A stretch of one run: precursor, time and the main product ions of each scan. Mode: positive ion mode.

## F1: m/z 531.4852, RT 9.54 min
mass, I(rel)
531.482, 100
226.952, 97
158.964, 20
90.975, 19
529.430, 10
120.990, 8
190.910, 7
170.018, 6
153.967, 6
399.942, 6

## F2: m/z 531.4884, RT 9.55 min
mass, I(rel)
531.486, 100
226.951, 35
158.963, 8
90.976, 6
295.891, 3
200.953, 3
529.375, 2
227.953, 2
329.841, 2
362.920, 2

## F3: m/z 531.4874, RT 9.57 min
mass, I(rel)
531.487, 100
226.953, 20
158.963, 6
90.974, 3
216.920, 2
529.411, 2
368.956, 2
436.937, 1
148.016, 1
104.008, 1

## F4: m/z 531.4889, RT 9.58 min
mass, I(rel)
531.488, 100
226.952, 27
90.977, 6
158.964, 5
362.933, 2
299.988, 2
152.974, 2
233.032, 1
529.374, 1
294.938, 1

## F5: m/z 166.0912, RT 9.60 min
mass, I(rel)
124.086, 100
125.086, 22
84.041, 4
125.046, 4
146.078, 4

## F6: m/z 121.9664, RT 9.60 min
mass, I(rel)
121.965, 100
83.061, 7

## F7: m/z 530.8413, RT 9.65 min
mass, I(rel)
226.951, 100
352.811, 14
362.927, 13
90.974, 12
191.901, 11
190.900, 11
294.942, 11
263.953, 10
464.053, 10
200.949, 10

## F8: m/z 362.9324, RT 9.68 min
mass, I(rel)
226.952, 100
90.976, 74
158.965, 38
91.980, 7
128.137, 6
155.105, 6
159.108, 6
225.075, 6
249.108, 5
361.157, 5

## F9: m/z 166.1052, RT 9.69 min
mass, I(rel)
124.087, 100
125.086, 18
148.086, 14
125.111, 7
121.974, 5
138.109, 5

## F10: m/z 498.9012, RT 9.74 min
mass, I(rel)
226.953, 100
90.978, 22
158.964, 22
227.957, 16
184.983, 14
252.876, 13
295.886, 12
440.527, 11
123.043, 11
496.323, 11

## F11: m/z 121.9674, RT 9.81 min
mass, I(rel)
121.965, 100
105.068, 6
83.059, 5
106.062, 5
105.043, 3

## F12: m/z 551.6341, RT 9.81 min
mass, I(rel)
551.632, 100
298.348, 17
90.974, 5
299.347, 5
296.338, 4
216.917, 4
229.149, 3
166.069, 3
233.033, 3
549.266, 3

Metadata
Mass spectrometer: impact
Sample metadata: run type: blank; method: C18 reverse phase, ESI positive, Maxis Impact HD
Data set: Malawi Legume Study
